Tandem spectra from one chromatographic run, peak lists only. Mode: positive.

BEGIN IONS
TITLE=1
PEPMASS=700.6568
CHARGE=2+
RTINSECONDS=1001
50.2358 13
86.6824 15
110.4441 16
143.9470 13
171.0141 16
212.3514 17
236.0215 14
240.7424 15
311.2944 43
325.1545 14
339.8592 13
466.1327 13
585.6339 16
700.6518 100
END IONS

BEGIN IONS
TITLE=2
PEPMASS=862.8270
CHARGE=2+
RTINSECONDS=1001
60.0800 91
61.0833 63
86.5815 77
95.0854 70
197.0106 80
287.8952 75
375.6400 77
417.0912 83
524.3282 90
563.5405 88
575.5739 96
589.5597 100
END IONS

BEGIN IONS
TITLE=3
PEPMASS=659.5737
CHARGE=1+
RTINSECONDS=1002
89.0054 29
95.0848 31
161.9997 40
264.7792 36
291.2285 100
500.4201 39
553.8420 41
659.5692 98
END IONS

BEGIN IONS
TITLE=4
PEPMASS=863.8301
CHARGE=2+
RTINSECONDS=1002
71.4323 47
86.0858 44
100.1018 50
174.5033 45
199.8058 51
271.8689 55
280.1329 53
460.7388 52
467.8516 51
564.5421 88
576.5792 58
578.5875 100
580.5976 65
891.2334 51
END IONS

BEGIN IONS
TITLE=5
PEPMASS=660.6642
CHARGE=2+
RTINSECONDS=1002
142.9593 4
153.0031 20
155.0190 19
171.0136 100
252.2680 10
264.2681 100
282.2789 15
291.2278 5
391.3057 35
407.3001 4
467.3921 4
522.7471 4
546.9114 4
643.5873 18
END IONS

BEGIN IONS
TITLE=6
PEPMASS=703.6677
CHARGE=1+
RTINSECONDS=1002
54.0304 7
141.0937 8
184.0726 9
216.9637 7
245.2106 8
349.9894 9
384.3269 14
385.3279 25
386.3316 14
703.6633 100
END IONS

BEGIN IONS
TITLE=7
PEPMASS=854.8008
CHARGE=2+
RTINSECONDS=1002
60.3604 65
75.1256 69
93.7114 87
94.3479 73
94.4576 90
112.9596 75
177.0700 71
247.0010 86
299.2851 77
325.7421 95
683.8549 86
808.7870 84
854.8046 100
END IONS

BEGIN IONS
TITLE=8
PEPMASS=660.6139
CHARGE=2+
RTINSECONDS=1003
153.0033 21
155.0191 18
159.3708 4
171.0137 100
252.2680 13
264.2680 98
282.2787 13
292.3486 4
391.3044 34
407.3022 6
428.0957 4
441.5851 4
643.4856 4
643.5843 21
END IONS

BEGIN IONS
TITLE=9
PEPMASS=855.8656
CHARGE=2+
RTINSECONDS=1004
74.0953 37
92.6130 31
97.0920 30
97.6028 31
107.1093 30
142.9931 31
187.2585 30
194.5434 30
274.4147 32
291.1941 32
296.9037 33
358.2747 32
465.2820 33
572.5620 100
END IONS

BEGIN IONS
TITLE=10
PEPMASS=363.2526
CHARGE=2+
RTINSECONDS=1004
57.0700 94
99.1169 3
149.0231 100
END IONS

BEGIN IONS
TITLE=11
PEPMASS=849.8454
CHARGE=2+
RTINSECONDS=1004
63.4522 48
64.7898 48
87.0900 58
95.0850 64
125.3426 59
136.4286 54
192.1499 58
262.1838 57
550.5565 67
564.5417 100
566.5420 71
812.3833 66
END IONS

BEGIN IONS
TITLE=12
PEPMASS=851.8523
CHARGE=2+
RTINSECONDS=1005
61.0836 53
71.0853 49
81.0698 68
83.0852 45
87.4462 43
95.0855 67
97.1013 46
100.1023 65
123.1166 59
267.9301 38
485.1722 42
551.5021 46
552.5057 60
578.5201 100
END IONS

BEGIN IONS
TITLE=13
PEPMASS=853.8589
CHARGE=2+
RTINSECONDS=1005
69.0700 38
81.0698 70
90.8421 35
95.0854 52
215.5498 32
248.0405 33
288.1906 35
305.3195 35
421.8707 35
542.5342 40
554.5125 64
570.5591 48
580.5271 100
760.3539 38
END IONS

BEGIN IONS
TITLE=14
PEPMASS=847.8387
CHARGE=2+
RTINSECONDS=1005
59.3926 60
61.3650 64
83.0854 100
126.3827 61
129.5114 67
165.6174 65
174.4373 79
194.7265 71
312.5258 88
366.8528 71
564.5388 87
698.2139 95
734.3283 77
882.3458 89
END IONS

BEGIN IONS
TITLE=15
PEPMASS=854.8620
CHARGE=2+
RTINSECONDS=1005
63.8482 42
91.9982 44
118.8274 47
119.5136 54
120.6168 45
120.8389 40
134.8477 45
171.3842 47
197.2216 49
223.1830 44
475.4317 46
581.5274 100
713.3519 56
722.4839 63
END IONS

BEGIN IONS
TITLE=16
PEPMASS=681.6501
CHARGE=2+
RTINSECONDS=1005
100.1119 41
117.1386 6
120.9518 6
215.8427 6
222.3574 6
245.9683 7
266.2749 45
267.2791 28
364.3560 20
381.3833 100
429.5095 6
449.9869 6
566.6922 7
645.6234 50
END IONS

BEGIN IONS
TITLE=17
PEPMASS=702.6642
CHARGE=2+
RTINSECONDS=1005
91.9971 11
105.0696 34
117.0699 25
127.4546 11
131.0855 34
145.1011 12
355.2954 20
356.3018 12
384.3248 72
385.3284 100
401.3520 33
402.3526 48
666.5990 12
702.6631 96
END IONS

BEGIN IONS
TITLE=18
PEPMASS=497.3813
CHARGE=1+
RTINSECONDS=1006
62.0541 27
62.8927 25
69.9977 30
211.0162 37
497.3778 100
END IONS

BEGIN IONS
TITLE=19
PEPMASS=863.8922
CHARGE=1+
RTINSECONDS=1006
60.0801 44
61.0834 59
75.0987 48
90.0652 40
91.9990 48
310.7593 44
366.7126 41
510.6196 46
576.5750 100
578.5855 66
645.8014 43
752.3760 47
816.7253 43
838.1816 52
END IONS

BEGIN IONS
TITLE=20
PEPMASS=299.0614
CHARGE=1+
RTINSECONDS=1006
73.0469 7
91.0575 13
105.0363 5
109.1013 5
120.9367 7
135.0025 8
150.9046 6
214.9895 8
262.7760 5
267.0166 5
268.9950 12
283.0477 48
285.0271 100
299.0603 20
END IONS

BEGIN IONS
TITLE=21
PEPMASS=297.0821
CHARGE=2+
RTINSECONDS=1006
73.0467 2
91.0573 3
225.0423 2
266.9984 4
281.0500 10
283.0298 19
299.0609 100
END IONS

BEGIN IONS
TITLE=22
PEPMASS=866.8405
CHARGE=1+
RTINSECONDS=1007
61.0832 39
66.0588 34
91.9916 100
334.3538 45
END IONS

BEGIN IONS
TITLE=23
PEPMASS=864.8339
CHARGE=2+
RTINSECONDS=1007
60.1654 89
60.3444 68
65.6705 70
91.1780 78
99.8841 93
162.0775 81
206.6192 92
226.9810 87
244.0072 84
250.3258 85
253.5040 88
268.7946 100
316.1553 86
363.3048 93
END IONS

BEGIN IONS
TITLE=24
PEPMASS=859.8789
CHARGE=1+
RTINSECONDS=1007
60.0801 59
69.0700 51
71.0856 48
75.0988 52
81.0696 53
89.1144 59
100.1023 63
102.1090 47
112.0690 37
184.0733 71
341.1207 38
574.5706 100
576.5769 82
718.6755 83
END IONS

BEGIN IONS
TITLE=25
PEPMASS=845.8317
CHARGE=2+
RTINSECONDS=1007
62.6749 65
97.1007 100
123.9251 65
149.6617 65
171.8540 66
261.8653 73
378.1262 68
425.9443 77
437.3655 70
501.6338 86
546.5562 86
556.1351 76
593.7928 72
760.9205 77
END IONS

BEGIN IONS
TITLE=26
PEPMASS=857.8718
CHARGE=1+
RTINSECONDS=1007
60.0801 45
89.1057 46
101.1057 44
240.0047 48
336.1386 44
505.4811 50
544.5432 50
570.5579 67
572.5619 100
574.5728 53
576.5842 47
604.6066 56
636.3843 45
699.6219 44
END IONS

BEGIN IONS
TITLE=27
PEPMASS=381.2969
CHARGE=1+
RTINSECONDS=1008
102.9815 28
139.1497 29
173.8674 25
174.7883 28
273.9078 26
381.2962 100
END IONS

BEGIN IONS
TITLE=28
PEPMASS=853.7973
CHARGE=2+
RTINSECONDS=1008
71.0852 46
81.0697 50
85.0830 51
95.0849 58
102.1089 47
109.0636 47
122.9087 45
123.1167 48
144.3371 46
177.3291 46
260.2094 55
554.5132 74
572.5641 67
580.5255 100
END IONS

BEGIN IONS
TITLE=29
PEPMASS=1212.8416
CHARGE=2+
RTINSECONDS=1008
225.0420 27
268.9776 16
285.0084 80
286.0099 23
299.0609 94
300.0605 19
355.0698 100
356.0702 28
357.0679 13
359.0271 97
360.0273 28
361.0284 15
429.0831 16
1087.7844 13
END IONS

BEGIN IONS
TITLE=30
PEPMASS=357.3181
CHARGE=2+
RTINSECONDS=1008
61.0105 9
77.0054 15
79.0208 8
85.3841 2
90.4358 2
93.0366 6
95.0157 100
96.3751 2
105.0366 8
117.0732 7
123.0416 3
131.0880 3
209.0775 4
323.7311 3
END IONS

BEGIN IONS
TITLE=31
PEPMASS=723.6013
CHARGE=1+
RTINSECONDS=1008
270.8651 12
448.9896 12
512.9648 13
616.7036 15
723.5995 100
END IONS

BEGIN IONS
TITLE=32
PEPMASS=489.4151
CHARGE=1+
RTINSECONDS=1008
85.9815 68
89.0079 69
169.0333 87
173.1797 88
231.9772 85
341.9598 72
371.1600 100
455.6578 96
END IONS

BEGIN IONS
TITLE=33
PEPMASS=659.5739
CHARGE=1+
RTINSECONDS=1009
143.9759 17
149.1340 15
291.2292 100
344.1354 18
369.3511 24
447.8545 16
449.7343 18
659.5755 58
END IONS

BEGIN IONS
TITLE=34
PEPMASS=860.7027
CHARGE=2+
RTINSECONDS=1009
67.0542 28
69.0699 28
71.0854 28
86.0866 23
90.0114 24
95.0853 38
97.1010 41
109.1013 36
150.7599 23
249.2262 24
368.3260 25
548.1906 25
631.8641 24
717.6712 100
END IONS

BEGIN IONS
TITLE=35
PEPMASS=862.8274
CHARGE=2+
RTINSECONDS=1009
64.0717 62
73.4205 67
116.7350 72
140.8444 71
149.7859 85
173.4375 68
173.8993 69
245.2580 88
566.3615 94
719.6747 100
END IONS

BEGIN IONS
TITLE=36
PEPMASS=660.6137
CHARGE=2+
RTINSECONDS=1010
57.4359 3
91.9977 4
104.1418 3
137.0086 4
153.0032 14
155.0188 21
171.0136 100
197.7009 3
264.2681 12
272.7165 3
291.2307 6
391.3064 32
407.2981 4
643.5846 23
END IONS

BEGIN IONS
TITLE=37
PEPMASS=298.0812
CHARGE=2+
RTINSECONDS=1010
91.0572 3
267.9980 3
282.0506 11
284.0301 18
300.0615 100
END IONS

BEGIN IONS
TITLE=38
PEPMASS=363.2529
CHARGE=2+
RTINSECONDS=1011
57.0700 94
91.9986 2
99.1164 4
104.9922 2
149.0231 100
END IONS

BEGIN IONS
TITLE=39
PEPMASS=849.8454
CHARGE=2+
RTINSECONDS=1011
71.5887 62
83.0858 55
105.7112 50
108.3772 61
109.9471 54
115.4958 59
121.3455 55
126.4134 55
128.1994 56
135.1160 61
215.2406 85
564.5386 100
END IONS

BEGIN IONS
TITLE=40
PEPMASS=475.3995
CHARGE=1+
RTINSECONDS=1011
153.0027 24
155.0188 31
171.0138 100
360.1487 25
END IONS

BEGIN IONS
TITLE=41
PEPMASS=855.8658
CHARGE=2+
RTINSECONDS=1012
64.9518 64
77.6622 78
100.1026 86
102.9811 73
103.3492 81
113.1143 71
147.2878 73
229.1557 78
239.6767 100
355.2458 81
574.5684 92
END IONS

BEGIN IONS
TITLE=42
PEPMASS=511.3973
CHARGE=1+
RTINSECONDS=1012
62.6152 54
97.3982 58
121.1757 67
247.2110 67
264.7431 62
511.3962 100
END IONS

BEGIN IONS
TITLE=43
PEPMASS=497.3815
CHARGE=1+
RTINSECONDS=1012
81.0865 51
91.9912 100
157.9858 55
283.8417 57
497.3778 60
END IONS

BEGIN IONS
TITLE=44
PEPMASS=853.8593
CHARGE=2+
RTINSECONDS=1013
75.9557 55
76.5573 55
92.1121 59
95.0853 87
96.9215 59
171.8035 70
216.8268 73
580.5276 100
END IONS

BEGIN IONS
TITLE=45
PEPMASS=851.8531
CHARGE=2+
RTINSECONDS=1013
71.0853 47
81.0698 47
83.0853 38
95.0850 52
317.4334 36
356.3994 36
551.5001 38
552.5054 50
557.3160 43
572.5689 53
577.5205 61
578.5215 100
696.3006 36
856.9859 52
END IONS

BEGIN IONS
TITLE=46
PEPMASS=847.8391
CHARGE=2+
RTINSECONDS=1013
76.1031 50
83.5783 54
91.9917 100
106.8325 44
121.5803 45
164.2899 53
173.1432 51
245.3021 48
272.8143 55
END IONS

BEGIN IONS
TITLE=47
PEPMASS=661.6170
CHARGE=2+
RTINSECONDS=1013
68.1423 7
127.8264 8
147.4265 8
153.0034 13
155.0187 21
171.0137 100
172.0142 14
233.7478 8
265.2718 14
356.4162 9
389.2785 8
391.3044 18
392.3068 21
644.5856 33
END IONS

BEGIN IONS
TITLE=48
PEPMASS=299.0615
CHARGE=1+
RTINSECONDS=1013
62.9816 4
67.9840 4
73.0470 5
91.0573 6
109.1005 4
135.0026 7
177.1242 4
227.0395 8
251.7342 5
268.9970 21
281.0597 5
283.0484 35
285.0275 100
299.0623 20
END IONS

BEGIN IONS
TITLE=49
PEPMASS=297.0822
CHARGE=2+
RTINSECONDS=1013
73.0467 2
91.0572 3
225.0423 2
266.9987 3
281.0502 10
283.0298 19
299.0609 100
END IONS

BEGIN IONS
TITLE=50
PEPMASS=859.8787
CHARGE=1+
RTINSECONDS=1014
108.8500 53
154.0686 62
182.9326 61
184.0732 87
524.9178 65
574.5822 73
576.5783 100
589.0543 85
END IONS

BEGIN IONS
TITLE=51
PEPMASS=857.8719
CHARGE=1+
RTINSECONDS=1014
60.0800 68
66.0961 57
91.9967 83
272.7310 85
355.2958 82
388.3292 78
472.5137 80
543.0522 89
548.7625 100
574.5767 92
635.5750 88
697.5037 85
718.1423 93
END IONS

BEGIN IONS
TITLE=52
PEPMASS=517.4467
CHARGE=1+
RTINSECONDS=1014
81.9575 74
124.9433 75
199.7831 100
287.8624 83
END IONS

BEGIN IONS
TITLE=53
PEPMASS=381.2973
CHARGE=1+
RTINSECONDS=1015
53.9227 20
69.0999 25
151.8083 28
214.9863 29
331.0771 37
381.2971 100
END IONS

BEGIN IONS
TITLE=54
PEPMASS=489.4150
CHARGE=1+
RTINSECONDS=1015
91.9981 100
139.9152 47
140.9032 49
152.0603 53
244.0976 48
293.1027 52
END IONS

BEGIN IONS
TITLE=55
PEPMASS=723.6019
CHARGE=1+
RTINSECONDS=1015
62.0046 8
65.9187 8
234.8628 9
251.8037 10
333.2194 11
455.2823 9
723.5988 100
END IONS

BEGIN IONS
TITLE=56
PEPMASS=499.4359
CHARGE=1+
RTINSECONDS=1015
153.0031 22
155.0188 22
171.0137 100
221.1012 3
223.1170 5
239.1123 18
391.3066 9
475.3990 12
END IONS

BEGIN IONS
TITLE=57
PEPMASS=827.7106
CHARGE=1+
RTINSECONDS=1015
204.7624 42
210.8105 45
227.1656 35
408.2340 43
827.7043 100
END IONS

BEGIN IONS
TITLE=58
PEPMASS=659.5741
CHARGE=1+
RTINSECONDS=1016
74.0791 30
103.1194 36
144.9458 31
161.1322 37
187.0086 32
291.2296 100
450.0475 37
624.8302 45
659.5699 87
END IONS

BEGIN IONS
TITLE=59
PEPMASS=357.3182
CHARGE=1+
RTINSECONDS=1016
61.0105 6
75.0261 5
77.0051 16
79.0208 8
93.0366 5
95.0157 100
105.0366 7
117.0732 4
131.0885 5
209.0769 4
END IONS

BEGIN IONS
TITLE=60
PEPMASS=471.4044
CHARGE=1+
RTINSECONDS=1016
86.8982 5
97.8638 4
135.0290 5
151.0241 20
153.0396 57
167.0189 36
169.0346 70
171.0135 11
185.0296 100
237.1330 41
242.8742 5
254.7832 5
405.3223 33
427.0806 5
END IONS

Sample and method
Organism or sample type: Homo sapiens
Instrument: Thermo Q Exactive Orbitrap
Time: 24 hours
Strain: A549
Material: lung cancer cells
Genotype: wild type
Treatment: 13C3 serine tracer
Method: reversed phase C18, positive mode
Data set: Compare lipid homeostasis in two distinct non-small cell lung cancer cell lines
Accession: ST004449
